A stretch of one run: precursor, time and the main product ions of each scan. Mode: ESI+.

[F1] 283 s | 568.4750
peakList = [
    (81.0714, 94),
    (84.0839, 79),
    (102.0962, 279),
    (123.1203, 131),
    (311.3005, 999),
    (312.3122, 129),
    (368.3635, 405),
    (369.3671, 247)
]

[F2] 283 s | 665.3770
peakList = [
    (124.0832, 88),
    (143.0750, 100),
    (203.0613, 132),
    (423.3050, 108),
    (441.3242, 526),
    (442.3310, 132),
    (485.3172, 756),
    (486.3087, 170),
    (486.3460, 100),
    (487.3283, 245),
    (621.3910, 300),
    (621.4266, 97),
    (622.3994, 223),
    (665.3812, 999)
]

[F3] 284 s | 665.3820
peakList = [
    (203.0584, 180),
    (389.2490, 46),
    (441.3183, 563),
    (442.3289, 153),
    (443.3390, 93),
    (444.3449, 63),
    (460.3310, 46),
    (485.3113, 420),
    (486.3135, 193),
    (487.3289, 207),
    (603.3853, 76),
    (621.3876, 306),
    (623.4124, 70),
    (665.3818, 999)
]

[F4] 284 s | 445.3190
peakList = [
    (91.0576, 842),
    (93.0726, 577),
    (105.0747, 999),
    (107.0913, 579),
    (119.0912, 819),
    (129.0756, 596),
    (131.0891, 500),
    (133.1045, 619),
    (143.0901, 755),
    (155.0895, 485),
    (157.1041, 584),
    (171.1209, 556),
    (183.1222, 694),
    (185.1376, 516)
]

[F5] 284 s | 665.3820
peakList = [
    (203.0614, 279),
    (389.2374, 103),
    (390.2585, 128),
    (441.3276, 528),
    (442.3222, 238),
    (443.3416, 156),
    (444.3405, 86),
    (485.3177, 750),
    (486.3147, 198),
    (487.3269, 457),
    (488.3312, 107),
    (621.3931, 325),
    (623.3946, 83),
    (665.3835, 999)
]

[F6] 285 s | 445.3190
peakList = [
    (91.0570, 704),
    (93.0752, 704),
    (105.0730, 999),
    (107.0899, 494),
    (119.0889, 539),
    (131.0886, 547),
    (133.1047, 600),
    (145.1062, 836),
    (155.0900, 417),
    (169.1040, 393),
    (183.1217, 528),
    (185.1367, 406),
    (195.1259, 669),
    (197.1411, 527)
]

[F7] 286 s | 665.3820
peakList = [
    (203.0600, 231),
    (217.1077, 65),
    (389.2498, 67),
    (441.3222, 490),
    (442.3322, 62),
    (443.3419, 156),
    (444.3429, 102),
    (485.3148, 658),
    (486.3191, 216),
    (487.3237, 244),
    (533.0325, 84),
    (621.3802, 91),
    (622.3967, 145),
    (665.3826, 999)
]

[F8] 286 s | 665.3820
peakList = [
    (147.0836, 55),
    (157.1049, 40),
    (201.1024, 42),
    (203.0639, 210),
    (389.2595, 47),
    (441.3189, 263),
    (442.3304, 162),
    (443.3358, 205),
    (485.3133, 411),
    (487.3299, 319),
    (603.3765, 42),
    (621.3768, 132),
    (622.3857, 102),
    (665.3732, 999)
]

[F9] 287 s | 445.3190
peakList = [
    (93.0772, 428),
    (105.0728, 709),
    (117.0704, 455),
    (119.0906, 780),
    (131.0908, 999),
    (143.0891, 416),
    (145.1092, 630),
    (157.1054, 539),
    (159.1223, 388),
    (161.1405, 362),
    (171.1237, 953),
    (183.1229, 483),
    (185.1431, 474),
    (207.1202, 439)
]

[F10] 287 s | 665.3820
peakList = [
    (183.1177, 82),
    (203.0590, 452),
    (297.1280, 140),
    (362.4428, 86),
    (389.2513, 162),
    (441.3260, 550),
    (442.3335, 468),
    (443.3327, 202),
    (444.3424, 79),
    (485.3167, 446),
    (486.3288, 383),
    (487.3263, 266),
    (488.3317, 76),
    (665.3828, 999)
]

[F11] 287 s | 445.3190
peakList = [
    (91.0573, 822),
    (93.0744, 585),
    (105.0728, 523),
    (107.0913, 447),
    (109.1060, 452),
    (131.0917, 999),
    (145.1053, 682),
    (155.0877, 590),
    (159.1214, 653),
    (169.1064, 709),
    (183.1225, 809),
    (197.1385, 747),
    (199.1533, 599),
    (207.1272, 437)
]

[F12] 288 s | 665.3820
peakList = [
    (117.0740, 85),
    (131.0922, 86),
    (201.0440, 130),
    (203.0592, 622),
    (366.1648, 70),
    (441.3274, 562),
    (442.3308, 148),
    (443.3390, 156),
    (444.3294, 72),
    (485.3088, 615),
    (486.3130, 335),
    (487.3286, 324),
    (621.3832, 208),
    (665.3811, 999)
]

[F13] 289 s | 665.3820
peakList = [
    (203.0605, 510),
    (203.1220, 74),
    (204.0484, 79),
    (441.3217, 525),
    (442.3304, 205),
    (443.3193, 80),
    (444.3357, 88),
    (485.3205, 593),
    (486.3135, 268),
    (487.3338, 261),
    (488.3289, 101),
    (621.3845, 326),
    (622.4031, 109),
    (665.3820, 999)
]

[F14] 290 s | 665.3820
peakList = [
    (203.0441, 60),
    (203.0624, 199),
    (441.3228, 448),
    (442.3167, 101),
    (443.3415, 120),
    (443.3667, 49),
    (485.3132, 504),
    (486.3266, 47),
    (487.3336, 147),
    (488.3316, 84),
    (620.3634, 45),
    (621.3900, 189),
    (622.3856, 124),
    (665.3806, 999)
]

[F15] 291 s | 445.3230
peakList = [
    (91.0605, 396),
    (93.0732, 568),
    (105.0744, 702),
    (117.0724, 501),
    (119.0888, 398),
    (131.0886, 612),
    (143.0888, 627),
    (145.1070, 999),
    (157.1066, 501),
    (159.1236, 445),
    (169.1051, 517),
    (171.1198, 503),
    (181.1081, 374),
    (207.1227, 466)
]

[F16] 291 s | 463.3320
peakList = [
    (91.0594, 801),
    (93.0736, 999),
    (105.0721, 801),
    (119.0920, 673),
    (121.0744, 518),
    (143.0884, 646),
    (145.1067, 918),
    (147.1211, 697),
    (157.1085, 832),
    (159.1235, 544),
    (169.1048, 532),
    (183.1226, 586),
    (197.1410, 751),
    (347.8306, 515)
]

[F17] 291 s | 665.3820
peakList = [
    (171.1160, 25),
    (203.0589, 105),
    (389.2521, 51),
    (441.3224, 308),
    (442.3279, 115),
    (443.3314, 50),
    (485.3143, 417),
    (486.3192, 106),
    (487.3283, 85),
    (503.3302, 26),
    (603.3788, 30),
    (621.3925, 201),
    (622.3923, 53),
    (665.3815, 999)
]

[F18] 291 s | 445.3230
peakList = [
    (91.0584, 577),
    (105.0769, 999),
    (119.0920, 418),
    (129.0740, 538),
    (131.0888, 662),
    (143.0917, 433),
    (145.1039, 904),
    (157.1070, 567),
    (169.1059, 370),
    (171.1205, 366),
    (185.1414, 387),
    (195.1242, 571),
    (209.1387, 376),
    (223.1501, 382)
]

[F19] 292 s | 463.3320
peakList = [
    (91.0590, 648),
    (95.0898, 655),
    (105.0746, 999),
    (107.0900, 519),
    (119.0892, 547),
    (128.0631, 485),
    (131.0889, 886),
    (143.0907, 821),
    (145.1057, 916),
    (157.1067, 635),
    (171.1222, 658),
    (183.1277, 762),
    (197.1333, 581),
    (233.1464, 498)
]

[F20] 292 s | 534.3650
peakList = [
    (123.1428, 22),
    (137.0725, 294),
    (152.0359, 29),
    (221.1064, 22),
    (266.1173, 53),
    (290.1145, 55),
    (308.1308, 96),
    (392.2749, 18),
    (393.2935, 38),
    (420.2702, 35),
    (420.2878, 44),
    (420.3047, 31),
    (474.8177, 97),
    (534.3634, 999)
]

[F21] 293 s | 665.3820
peakList = [
    (203.0584, 103),
    (389.2544, 95),
    (441.3250, 450),
    (442.3272, 159),
    (443.3380, 95),
    (444.3434, 31),
    (485.3161, 513),
    (486.3167, 107),
    (487.3257, 118),
    (488.3360, 48),
    (603.3826, 43),
    (621.3887, 318),
    (622.3948, 92),
    (665.3782, 999)
]

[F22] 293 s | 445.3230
peakList = [
    (91.0586, 687),
    (93.0731, 705),
    (95.0902, 397),
    (105.0742, 999),
    (117.0749, 455),
    (119.0924, 400),
    (131.0897, 549),
    (145.1065, 895),
    (157.1061, 565),
    (169.1068, 467),
    (171.1181, 562),
    (183.1171, 599),
    (193.1050, 478),
    (197.1413, 521)
]

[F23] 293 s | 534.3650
peakList = [
    (137.0737, 349),
    (138.0775, 29),
    (147.0620, 15),
    (152.1127, 31),
    (154.0264, 15),
    (162.1411, 14),
    (266.1201, 18),
    (290.1094, 19),
    (292.9915, 22),
    (308.1286, 122),
    (309.1222, 23),
    (392.2879, 70),
    (420.2820, 41),
    (534.3630, 999)
]

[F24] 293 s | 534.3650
peakList = [
    (137.0730, 394),
    (138.0724, 25),
    (194.0502, 29),
    (248.1080, 22),
    (290.1211, 30),
    (308.1288, 101),
    (392.2851, 49),
    (420.2857, 36),
    (534.3644, 999)
]

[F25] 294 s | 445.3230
peakList = [
    (91.0581, 623),
    (93.0751, 398),
    (105.0741, 999),
    (119.0903, 818),
    (131.0907, 652),
    (133.1076, 402),
    (143.0910, 727),
    (145.1065, 979),
    (159.1230, 356),
    (169.1072, 356),
    (183.1230, 367),
    (195.1235, 550),
    (197.1420, 392),
    (209.1426, 493)
]

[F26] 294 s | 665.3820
peakList = [
    (203.0598, 144),
    (389.2496, 72),
    (441.3271, 377),
    (442.3246, 108),
    (443.3414, 94),
    (444.3369, 59),
    (485.3157, 451),
    (486.3163, 92),
    (487.3293, 56),
    (488.3380, 41),
    (603.3660, 68),
    (621.3901, 280),
    (622.3950, 93),
    (665.3797, 999)
]

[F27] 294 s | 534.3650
peakList = [
    (137.0731, 324),
    (138.0776, 20),
    (147.0557, 16),
    (152.0347, 20),
    (290.1172, 38),
    (308.1292, 97),
    (392.2834, 47),
    (420.2831, 43),
    (534.3628, 999)
]

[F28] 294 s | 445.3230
peakList = [
    (93.0737, 739),
    (95.0900, 716),
    (105.0732, 878),
    (107.0900, 518),
    (119.0879, 543),
    (129.0716, 531),
    (133.1049, 844),
    (143.0897, 999),
    (145.1062, 764),
    (155.0917, 637),
    (185.1367, 689),
    (211.1534, 575),
    (221.1412, 593),
    (223.1511, 509)
]

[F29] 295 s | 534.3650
peakList = [
    (137.0736, 330),
    (152.1078, 17),
    (194.0466, 20),
    (248.1118, 13),
    (266.1216, 20),
    (290.1269, 41),
    (308.1299, 103),
    (309.1372, 18),
    (336.1276, 17),
    (392.2857, 37),
    (393.2868, 13),
    (420.2786, 46),
    (421.2787, 20),
    (534.3647, 999)
]

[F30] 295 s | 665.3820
peakList = [
    (105.0751, 69),
    (203.0611, 135),
    (389.2586, 60),
    (441.3234, 348),
    (442.3265, 142),
    (443.3406, 114),
    (472.2354, 39),
    (485.3148, 551),
    (486.3197, 109),
    (487.3358, 97),
    (488.3261, 42),
    (621.3887, 245),
    (622.4060, 77),
    (665.3791, 999)
]

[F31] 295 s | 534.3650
peakList = [
    (137.0728, 261),
    (138.0786, 13),
    (166.0481, 22),
    (248.1062, 21),
    (266.1122, 16),
    (290.1122, 76),
    (308.1368, 116),
    (378.9773, 21),
    (392.2859, 38),
    (393.2974, 17),
    (420.2887, 19),
    (476.7992, 16),
    (516.3500, 15),
    (534.3631, 999)
]

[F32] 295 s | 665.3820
peakList = [
    (203.0607, 204),
    (441.3277, 237),
    (441.3513, 67),
    (442.3285, 237),
    (451.5340, 55),
    (485.3132, 354),
    (486.3080, 135),
    (487.3327, 203),
    (488.3277, 55),
    (603.3709, 98),
    (621.3793, 150),
    (622.4010, 93),
    (623.3945, 85),
    (665.3796, 999)
]

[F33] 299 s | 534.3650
peakList = [
    (137.0736, 395),
    (138.0760, 24),
    (248.1024, 23),
    (266.1146, 19),
    (290.1241, 36),
    (308.1311, 131),
    (392.2883, 42),
    (420.2856, 35),
    (534.3652, 999)
]

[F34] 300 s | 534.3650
peakList = [
    (137.0734, 266),
    (138.0758, 12),
    (194.0491, 14),
    (248.1073, 16),
    (266.1170, 11),
    (290.1205, 44),
    (308.1292, 121),
    (309.1339, 13),
    (392.2825, 30),
    (393.2923, 15),
    (420.2780, 39),
    (421.2910, 13),
    (534.3628, 999)
]

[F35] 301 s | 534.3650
peakList = [
    (137.0733, 335),
    (194.0480, 20),
    (248.1105, 28),
    (266.1158, 18),
    (290.1215, 40),
    (308.1327, 127),
    (309.1293, 16),
    (392.2845, 31),
    (420.2841, 43),
    (516.3506, 17),
    (534.3645, 999)
]

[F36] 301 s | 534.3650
peakList = [
    (137.0734, 332),
    (138.0757, 17),
    (248.1057, 20),
    (266.1170, 20),
    (290.1189, 32),
    (308.1301, 93),
    (392.2899, 26),
    (420.2832, 26),
    (421.2856, 18),
    (534.3654, 999)
]

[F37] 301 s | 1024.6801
peakList = [
    (86.0995, 588),
    (199.1872, 655),
    (201.1299, 351),
    (227.1826, 957),
    (245.1955, 371),
    (322.2089, 592),
    (328.1969, 672),
    (340.2198, 728),
    (342.2091, 498),
    (435.2950, 381),
    (441.2816, 999),
    (453.3082, 500),
    (471.3173, 512),
    (685.4654, 702)
]

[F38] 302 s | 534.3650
peakList = [
    (137.0739, 386),
    (138.0743, 20),
    (248.1025, 26),
    (266.1146, 22),
    (290.1202, 52),
    (308.1299, 90),
    (392.2873, 37),
    (420.2814, 43),
    (498.3424, 16),
    (534.3660, 999)
]

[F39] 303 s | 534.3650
peakList = [
    (137.0733, 324),
    (147.0585, 17),
    (194.0494, 22),
    (248.1087, 29),
    (249.0930, 15),
    (290.1194, 55),
    (308.1304, 103),
    (309.1352, 23),
    (392.2847, 39),
    (393.2872, 15),
    (420.2874, 40),
    (517.3605, 22),
    (534.3652, 999)
]

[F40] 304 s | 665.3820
peakList = [
    (201.0451, 90),
    (203.0599, 198),
    (438.2120, 134),
    (441.3219, 278),
    (443.3400, 94),
    (485.3149, 973),
    (486.3213, 151),
    (487.3288, 205),
    (603.3706, 260),
    (604.3626, 83),
    (621.3892, 468),
    (622.3982, 214),
    (647.3769, 139),
    (665.3900, 999)
]

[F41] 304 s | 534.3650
peakList = [
    (137.0738, 403),
    (138.0752, 16),
    (248.1090, 25),
    (266.1170, 24),
    (290.1216, 23),
    (308.1323, 76),
    (392.2842, 52),
    (420.2845, 77),
    (534.3657, 999)
]

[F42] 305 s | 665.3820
peakList = [
    (203.0597, 87),
    (403.2204, 67),
    (441.3222, 199),
    (442.3241, 77),
    (443.3490, 88),
    (485.3229, 360),
    (486.3215, 133),
    (487.3355, 334),
    (603.3821, 193),
    (604.3960, 79),
    (621.3919, 379),
    (622.3973, 194),
    (647.3680, 80),
    (665.3829, 999)
]

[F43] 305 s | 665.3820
peakList = [
    (203.0590, 123),
    (441.3252, 122),
    (443.3412, 87),
    (444.3477, 100),
    (465.3008, 42),
    (473.5512, 47),
    (485.3192, 275),
    (487.3294, 171),
    (603.3772, 205),
    (621.3887, 521),
    (622.3886, 185),
    (647.3337, 89),
    (648.4015, 41),
    (665.3821, 999)
]

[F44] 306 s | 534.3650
peakList = [
    (137.0732, 482),
    (138.0776, 19),
    (290.1216, 35),
    (308.1317, 79),
    (392.2851, 33),
    (420.2819, 64),
    (456.8095, 20),
    (516.3533, 21),
    (534.3652, 999)
]

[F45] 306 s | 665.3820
peakList = [
    (141.9718, 67),
    (203.0598, 86),
    (441.3216, 134),
    (443.3361, 70),
    (485.3195, 431),
    (487.3210, 297),
    (488.3320, 74),
    (603.3723, 259),
    (604.3597, 86),
    (604.3919, 79),
    (621.3969, 646),
    (622.3940, 102),
    (647.3693, 79),
    (665.3795, 999)
]

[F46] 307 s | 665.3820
peakList = [
    (112.0124, 162),
    (203.0624, 141),
    (350.1829, 78),
    (441.3303, 153),
    (443.3392, 127),
    (467.3174, 70),
    (485.3188, 150),
    (487.3257, 77),
    (578.3253, 76),
    (603.3718, 132),
    (621.3882, 840),
    (622.3868, 242),
    (647.3600, 111),
    (665.3795, 999)
]

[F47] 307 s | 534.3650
peakList = [
    (137.0726, 437),
    (138.0782, 33),
    (194.0526, 21),
    (248.1103, 26),
    (290.1205, 31),
    (308.1320, 56),
    (392.2908, 77),
    (420.2789, 52),
    (534.3632, 999)
]

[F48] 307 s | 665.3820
peakList = [
    (203.0582, 183),
    (293.1924, 70),
    (441.3257, 198),
    (442.3369, 62),
    (485.3139, 337),
    (487.3275, 174),
    (533.0466, 60),
    (565.0314, 91),
    (603.3875, 475),
    (604.4044, 77),
    (621.3865, 665),
    (622.3970, 99),
    (647.3638, 109),
    (665.3807, 999)
]

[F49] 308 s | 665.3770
peakList = [
    (140.0483, 181),
    (203.0598, 354),
    (222.1484, 136),
    (281.0222, 272),
    (403.2358, 185),
    (426.0876, 124),
    (430.3006, 128),
    (441.3308, 158),
    (443.3512, 253),
    (485.3192, 713),
    (487.3206, 313),
    (544.4005, 226),
    (556.4870, 652),
    (621.3973, 999)
]

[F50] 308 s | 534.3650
peakList = [
    (137.0737, 552),
    (152.0338, 34),
    (248.1131, 22),
    (249.1010, 59),
    (290.1192, 28),
    (308.1293, 87),
    (309.1312, 31),
    (420.2779, 60),
    (429.2983, 34),
    (438.3060, 23),
    (474.8181, 28),
    (534.3627, 999)
]

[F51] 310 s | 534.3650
peakList = [
    (96.0568, 20),
    (137.0747, 359),
    (149.1323, 22),
    (166.0524, 21),
    (290.1124, 51),
    (292.1046, 17),
    (308.1198, 41),
    (308.1408, 80),
    (316.8002, 32),
    (392.2902, 39),
    (393.2831, 25),
    (420.2825, 27),
    (474.8055, 22),
    (534.3636, 999)
]

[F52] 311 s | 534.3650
peakList = [
    (124.0345, 29),
    (137.0720, 232),
    (173.1040, 26),
    (194.0489, 17),
    (249.1000, 19),
    (290.1246, 17),
    (290.2419, 29),
    (308.1304, 30),
    (392.2826, 34),
    (421.2795, 19),
    (473.3085, 14),
    (474.8147, 35),
    (516.3497, 17),
    (534.3618, 999)
]

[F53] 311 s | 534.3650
peakList = [
    (105.0739, 14),
    (124.0460, 17),
    (137.0749, 310),
    (147.0572, 17),
    (240.2355, 18),
    (289.8434, 16),
    (290.1232, 47),
    (308.1350, 154),
    (392.2936, 22),
    (420.2794, 40),
    (423.2757, 16),
    (474.8346, 41),
    (516.3566, 24),
    (534.3640, 999)
]

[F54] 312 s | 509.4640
peakList = [
    (70.0695, 111),
    (83.0919, 113),
    (84.0480, 119),
    (91.0578, 82),
    (95.0925, 238),
    (102.0592, 392),
    (103.0835, 51),
    (111.1236, 64),
    (115.0904, 999),
    (133.1038, 54),
    (143.1432, 51),
    (268.2735, 212),
    (329.1941, 62),
    (408.7942, 165)
]

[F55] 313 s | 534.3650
peakList = [
    (89.0616, 33),
    (136.0846, 37),
    (137.0712, 572),
    (139.0819, 46),
    (239.1937, 87),
    (290.1227, 38),
    (308.1307, 230),
    (309.1367, 36),
    (392.2917, 121),
    (420.2920, 56),
    (427.2045, 24),
    (474.8209, 78),
    (476.7907, 25),
    (534.3649, 999)
]

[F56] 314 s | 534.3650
peakList = [
    (137.0747, 170),
    (147.0571, 36),
    (152.0302, 40),
    (248.1061, 39),
    (249.1666, 48),
    (290.1164, 60),
    (308.1294, 145),
    (393.2896, 44),
    (420.2765, 43),
    (421.3051, 55),
    (456.8097, 39),
    (474.8276, 36),
    (516.3412, 38),
    (534.3662, 999)
]

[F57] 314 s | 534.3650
peakList = [
    (108.0524, 77),
    (137.0718, 377),
    (266.1261, 73),
    (280.2303, 275),
    (290.1177, 184),
    (308.1467, 55),
    (342.2765, 57),
    (392.2768, 90),
    (420.2789, 296),
    (435.8168, 64),
    (476.8328, 73),
    (493.3202, 55),
    (516.3352, 95),
    (534.3656, 999)
]

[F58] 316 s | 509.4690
peakList = [
    (70.0696, 126),
    (81.0699, 136),
    (83.0891, 115),
    (84.0484, 639),
    (85.1116, 119),
    (95.0901, 318),
    (97.0790, 157),
    (102.0593, 274),
    (109.1069, 143),
    (115.0919, 999),
    (163.1549, 208),
    (199.1859, 96),
    (267.2457, 115),
    (420.3166, 103)
]

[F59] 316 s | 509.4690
peakList = [
    (70.0682, 245),
    (77.0409, 135),
    (84.0460, 139),
    (95.0868, 228),
    (97.0802, 157),
    (102.0595, 161),
    (109.1064, 86),
    (115.0913, 999),
    (137.1467, 57),
    (141.0699, 64),
    (199.1861, 53),
    (307.1184, 66),
    (326.8569, 68),
    (466.2971, 71)
]

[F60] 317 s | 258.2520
peakList = [
    (57.0700, 105),
    (71.0900, 318),
    (72.0472, 999),
    (85.1064, 88),
    (90.0572, 75),
    (128.0536, 118),
    (171.1241, 78),
    (200.9354, 95),
    (212.2435, 271),
    (213.2535, 83),
    (230.2517, 755),
    (230.2919, 128),
    (232.2594, 93),
    (240.2404, 403)
]

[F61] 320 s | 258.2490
peakList = [
    (71.0882, 132),
    (72.0476, 999),
    (85.1045, 206),
    (90.0591, 83),
    (103.0617, 155),
    (128.0542, 83),
    (138.9577, 80),
    (180.9288, 80),
    (212.2420, 501),
    (228.1540, 86),
    (230.2487, 425),
    (230.2659, 143),
    (231.2640, 80),
    (242.2464, 177)
]

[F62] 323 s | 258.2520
peakList = [
    (71.0935, 60),
    (72.0472, 999),
    (85.1040, 80),
    (86.0641, 113),
    (143.1788, 82),
    (189.1249, 104),
    (212.2461, 413),
    (213.2409, 264),
    (218.1336, 67),
    (230.2551, 599),
    (231.2712, 62),
    (239.7610, 93),
    (240.2444, 306),
    (241.2478, 75)
]

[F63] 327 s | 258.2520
peakList = [
    (57.0738, 96),
    (69.0750, 65),
    (71.0868, 94),
    (72.0487, 444),
    (90.0565, 63),
    (136.0015, 79),
    (142.0874, 127),
    (170.1985, 85),
    (186.1029, 83),
    (212.2419, 232),
    (213.2573, 67),
    (230.2537, 999),
    (232.2650, 336),
    (258.2519, 96)
]

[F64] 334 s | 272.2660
peakList = [
    (87.0496, 90),
    (98.1002, 86),
    (148.9155, 67),
    (179.1128, 46),
    (212.2435, 242),
    (213.2478, 95),
    (230.2548, 999),
    (231.2572, 193)
]

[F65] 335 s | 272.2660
peakList = [
    (71.0884, 49),
    (86.0673, 56),
    (87.0489, 92),
    (212.2432, 330),
    (213.2471, 113),
    (230.2548, 999),
    (231.2610, 190)
]

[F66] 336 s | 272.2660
peakList = [
    (71.0901, 95),
    (86.0608, 51),
    (87.0470, 55),
    (186.2260, 40),
    (212.2456, 297),
    (213.2468, 63),
    (230.2540, 999),
    (231.2552, 169)
]

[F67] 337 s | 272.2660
peakList = [
    (86.0656, 60),
    (87.0479, 90),
    (212.2427, 295),
    (213.2512, 52),
    (230.2561, 999),
    (231.2560, 151),
    (254.2644, 85)
]

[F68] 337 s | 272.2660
peakList = [
    (86.0662, 51),
    (87.0461, 87),
    (212.2434, 377),
    (213.2460, 59),
    (230.2560, 999),
    (231.2607, 183),
    (254.2457, 65)
]

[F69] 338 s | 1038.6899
peakList = [
    (86.1014, 373),
    (199.1873, 646),
    (201.1291, 412),
    (227.1818, 999),
    (229.1239, 400),
    (245.1927, 391),
    (328.1944, 729),
    (336.2268, 672),
    (342.2120, 534),
    (354.2368, 819),
    (441.2814, 983),
    (467.3249, 624),
    (580.4059, 382),
    (685.4639, 657)
]

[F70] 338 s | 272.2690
peakList = [
    (87.0453, 70),
    (212.2439, 458),
    (213.2544, 60),
    (230.2551, 999),
    (231.2533, 159)
]

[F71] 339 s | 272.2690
peakList = [
    (85.0996, 49),
    (87.0502, 53),
    (166.9352, 116),
    (212.2418, 487),
    (213.2617, 50),
    (230.2539, 999),
    (230.2870, 57),
    (231.2590, 115),
    (236.8625, 48),
    (254.2625, 51)
]

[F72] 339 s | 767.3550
peakList = [
    (117.0544, 10),
    (136.0694, 10),
    (558.2825, 7),
    (609.5529, 6),
    (635.2877, 10),
    (636.2686, 11),
    (637.2781, 6),
    (638.5193, 5),
    (650.2981, 7),
    (707.3338, 7),
    (767.3586, 999)
]

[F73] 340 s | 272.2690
peakList = [
    (69.0735, 68),
    (85.1053, 66),
    (86.0593, 144),
    (87.0470, 176),
    (91.0564, 56),
    (147.1088, 40),
    (150.9186, 51),
    (198.9372, 52),
    (212.2413, 224),
    (230.2548, 999),
    (231.2580, 159),
    (254.2511, 117)
]

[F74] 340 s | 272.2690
peakList = [
    (85.0969, 111),
    (113.9669, 68),
    (131.9198, 64),
    (203.0887, 91),
    (209.8806, 45),
    (212.2433, 252),
    (230.2559, 999),
    (231.2581, 53),
    (254.2635, 52)
]

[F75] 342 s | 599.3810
peakList = [
    (71.0887, 58),
    (83.0890, 49),
    (84.0842, 291),
    (95.0860, 41),
    (97.1059, 46),
    (111.0928, 49),
    (129.1076, 173),
    (137.1445, 58),
    (266.0867, 84),
    (299.2682, 999),
    (300.2776, 85),
    (301.1161, 67),
    (477.1652, 56)
]

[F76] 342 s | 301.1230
peakList = [
    (84.0858, 999),
    (85.0882, 60),
    (98.9889, 199),
    (108.0440, 48),
    (130.0851, 93),
    (192.9943, 68),
    (240.1179, 94)
]

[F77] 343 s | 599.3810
peakList = [
    (84.0841, 259),
    (95.0917, 46),
    (97.1069, 48),
    (109.1056, 52),
    (204.1179, 67),
    (299.2660, 999),
    (300.2690, 199),
    (348.1535, 58)
]

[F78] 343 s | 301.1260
peakList = [
    (56.0499, 106),
    (84.0843, 999),
    (85.0808, 109),
    (85.0914, 115),
    (98.9892, 372),
    (102.0601, 111),
    (133.0704, 74),
    (155.0147, 169),
    (157.9270, 67),
    (166.9351, 64),
    (172.1288, 69),
    (180.9290, 62),
    (195.0138, 81),
    (257.1491, 190)
]

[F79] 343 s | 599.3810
peakList = [
    (81.0732, 114),
    (84.0839, 637),
    (85.0881, 48),
    (95.0879, 98),
    (102.0639, 45),
    (123.1227, 72),
    (129.1043, 110),
    (155.0124, 77),
    (173.0223, 55),
    (299.2666, 999),
    (300.2721, 129),
    (348.1873, 63),
    (476.1703, 82),
    (484.2633, 56)
]

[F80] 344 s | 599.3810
peakList = [
    (84.0848, 374),
    (97.1045, 51),
    (109.1046, 78),
    (123.1250, 41),
    (125.1316, 41),
    (129.1044, 111),
    (186.1071, 49),
    (243.2399, 50),
    (299.2655, 999),
    (300.2714, 60),
    (302.1105, 50)
]

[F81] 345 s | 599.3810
peakList = [
    (84.0832, 411),
    (85.1084, 70),
    (109.1081, 46),
    (123.1207, 42),
    (125.1000, 52),
    (129.1064, 185),
    (299.2633, 999),
    (300.2719, 56)
]

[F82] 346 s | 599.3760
peakList = [
    (83.0860, 85),
    (84.0828, 447),
    (85.1063, 60),
    (86.1037, 63),
    (95.0912, 69),
    (97.1049, 92),
    (103.0783, 58),
    (109.1017, 47),
    (111.0966, 61),
    (129.1100, 99),
    (186.1225, 83),
    (299.2680, 999),
    (300.2677, 121)
]

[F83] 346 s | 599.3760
peakList = [
    (81.0736, 42),
    (83.0892, 47),
    (84.0850, 491),
    (95.0899, 82),
    (109.1062, 46),
    (123.1198, 72),
    (129.1044, 58),
    (186.1179, 53),
    (284.0960, 43),
    (299.2645, 999),
    (300.2710, 150),
    (496.2977, 60)
]

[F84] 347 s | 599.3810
peakList = [
    (84.0846, 350),
    (85.0870, 53),
    (86.1001, 71),
    (94.0669, 48),
    (95.0903, 45),
    (129.1075, 130),
    (132.1056, 45),
    (151.1535, 49),
    (284.0906, 89),
    (299.2662, 999),
    (300.2701, 149),
    (301.1265, 59),
    (301.2678, 44),
    (365.8221, 50)
]

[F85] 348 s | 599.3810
peakList = [
    (84.0497, 52),
    (84.0838, 602),
    (86.0993, 53),
    (95.0890, 116),
    (103.0420, 100),
    (111.0968, 54),
    (129.1067, 141),
    (186.1229, 52),
    (283.1135, 83),
    (299.2660, 999),
    (300.2598, 131),
    (300.2764, 196),
    (301.2680, 63),
    (539.1456, 55)
]

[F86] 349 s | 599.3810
peakList = [
    (84.0485, 53),
    (84.0766, 85),
    (84.0844, 388),
    (85.1076, 51),
    (86.0979, 41),
    (95.0900, 72),
    (102.0532, 120),
    (103.0452, 78),
    (129.1074, 103),
    (186.1192, 54),
    (226.2272, 73),
    (243.2389, 62),
    (299.2654, 999),
    (300.2729, 166)
]

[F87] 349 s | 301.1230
peakList = [
    (84.0836, 999),
    (85.0881, 120),
    (91.0582, 91),
    (105.0695, 148)
]

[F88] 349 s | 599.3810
peakList = [
    (67.0607, 60),
    (81.0754, 120),
    (84.0456, 56),
    (84.0851, 346),
    (86.1008, 86),
    (94.0651, 54),
    (95.0891, 115),
    (98.9890, 76),
    (102.0558, 47),
    (123.1219, 52),
    (129.1082, 196),
    (299.2687, 999),
    (300.2677, 262),
    (485.7634, 55)
]

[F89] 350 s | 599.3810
peakList = [
    (84.0846, 614),
    (86.0992, 89),
    (95.0927, 150),
    (97.0738, 52),
    (103.0417, 107),
    (107.0870, 57),
    (111.0960, 117),
    (129.1039, 278),
    (183.0088, 92),
    (226.2206, 95),
    (266.0875, 60),
    (299.2670, 999),
    (299.3125, 132),
    (300.2732, 284)
]

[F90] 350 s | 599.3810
peakList = [
    (84.0502, 65),
    (84.0839, 371),
    (86.1015, 172),
    (95.0870, 147),
    (103.0405, 129),
    (129.1050, 194),
    (149.0164, 159),
    (151.1551, 74),
    (221.1561, 60),
    (243.2375, 144),
    (299.2683, 999),
    (300.2565, 66),
    (300.2719, 196),
    (459.2559, 61)
]

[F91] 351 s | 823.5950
peakList = [
    (84.0849, 42),
    (95.0902, 113),
    (109.1052, 79),
    (301.1180, 62),
    (523.4852, 999),
    (524.4875, 225)
]
